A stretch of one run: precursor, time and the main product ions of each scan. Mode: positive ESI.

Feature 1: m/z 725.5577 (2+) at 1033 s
(542.4901,100.00%)
(381.3820,43.53%)
(146.9818,39.28%)
(648.6445,33.57%)
(86.0964,31.96%)
(666.4822,26.83%)
(383.4003,23.54%)
(100.1119,22.11%)
(382.3857,15.52%)
(384.4019,15.31%)
(645.6258,14.18%)
(117.1378,12.10%)
(117.8166,9.16%)
(126.3490,8.92%)

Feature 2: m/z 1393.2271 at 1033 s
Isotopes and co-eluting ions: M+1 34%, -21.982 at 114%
(708.6094,100.00%)
(707.6046,88.43%)
(586.8539,5.96%)
(355.6678,5.76%)
(409.0272,5.41%)
(430.3061,5.30%)

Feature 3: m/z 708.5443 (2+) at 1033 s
(184.0733,100.00%)
(185.0770,22.01%)
(186.0775,10.33%)
(86.0963,6.78%)
(495.2615,3.77%)
(124.9996,2.98%)
(272.9400,2.41%)

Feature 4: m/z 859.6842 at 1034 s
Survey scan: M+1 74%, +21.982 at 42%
(195.0359,100.00%)
(116.9680,58.84%)
(647.6442,34.20%)
(381.3828,26.90%)
(383.3985,23.02%)
(100.1121,21.39%)
(485.3652,7.42%)
(166.2096,7.24%)
(71.9071,6.70%)
(106.9407,6.52%)
(106.8731,5.74%)

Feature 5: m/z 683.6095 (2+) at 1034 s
(384.3257,100.00%)
(647.6351,74.37%)
(382.3867,64.70%)
(100.1120,45.53%)
(105.0699,43.24%)
(383.3904,42.75%)
(381.3835,31.45%)
(401.3517,30.03%)
(131.0854,25.02%)
(365.3601,17.20%)
(355.2993,16.75%)
(117.0699,15.98%)
(386.3399,15.43%)
(101.1153,13.87%)

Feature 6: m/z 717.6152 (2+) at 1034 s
(387.3446,100.00%)
(105.0698,74.95%)
(386.3414,68.60%)
(385.3291,55.71%)
(384.3256,50.98%)
(402.3557,26.51%)
(401.3525,24.19%)
(404.3713,23.68%)
(403.3687,15.36%)
(131.0856,11.94%)
(668.6187,11.23%)
(117.0697,10.44%)
(122.0963,10.25%)
(106.0731,10.24%)

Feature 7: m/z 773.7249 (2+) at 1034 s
(72.0808,100.00%)
(89.1072,96.00%)
(386.3389,22.00%)
(55.0544,11.10%)
(384.3223,10.64%)
(695.7405,8.70%)
(314.0401,8.47%)
(272.7726,8.11%)
(125.9777,7.69%)
(467.3456,7.44%)
(268.6399,7.41%)
(217.7719,6.97%)
(121.0908,6.84%)
(56.8015,6.81%)

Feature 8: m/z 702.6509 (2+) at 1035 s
(385.3292,100.00%)
(384.3255,97.90%)
(402.3553,53.03%)
(401.3522,51.22%)
(105.0698,43.48%)
(358.3098,35.08%)
(131.0855,25.05%)
(117.0697,20.70%)
(355.2990,16.02%)
(356.3017,13.06%)
(375.3365,12.70%)
(666.5993,11.30%)
(386.3401,11.20%)
(145.1009,8.69%)

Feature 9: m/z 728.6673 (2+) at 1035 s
(384.3256,100.00%)
(105.0698,56.01%)
(401.3528,45.73%)
(386.3413,41.33%)
(146.9818,39.01%)
(131.0853,19.91%)
(417.3484,14.06%)
(355.2985,13.31%)
(117.0697,13.12%)
(122.0964,11.02%)
(86.0961,9.22%)
(400.3207,9.19%)
(403.3682,8.94%)
(545.4467,8.00%)

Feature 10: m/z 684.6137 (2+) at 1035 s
(385.3289,100.00%)
(384.3254,84.38%)
(105.0698,83.54%)
(386.3414,44.92%)
(648.6360,40.60%)
(383.3877,33.35%)
(100.1122,30.52%)
(382.3857,29.93%)
(131.0857,29.39%)
(117.0699,26.98%)
(118.0497,25.88%)
(402.3546,25.59%)
(401.3510,19.68%)
(355.2980,17.27%)

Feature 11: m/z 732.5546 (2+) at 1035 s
(387.3444,100.00%)
(386.3374,70.36%)
(388.3475,58.25%)
(385.3290,56.74%)
(105.0698,55.13%)
(384.3259,33.81%)
(184.0733,29.05%)
(402.3556,25.20%)
(403.3618,24.06%)
(404.3711,22.83%)
(106.0732,20.15%)
(405.3730,15.56%)
(401.3510,15.14%)
(131.0851,14.26%)

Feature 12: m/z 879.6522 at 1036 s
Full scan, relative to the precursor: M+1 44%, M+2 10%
(195.0360,100.00%)
(116.9680,39.31%)
(134.9787,3.45%)
(184.0738,3.03%)
(152.9892,2.87%)
(91.9909,2.25%)

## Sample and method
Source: Homo sapiens
Acquired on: Thermo Q Exactive Orbitrap
Sample: genotype: wild type; material: lung cancer cells; strain: A549; method: reversed phase C30, positive mode; time: 24 hours; treatment: 13C3 serine tracer
Project: Compare lipid homeostasis in two distinct non-small cell lung cancer cell lines
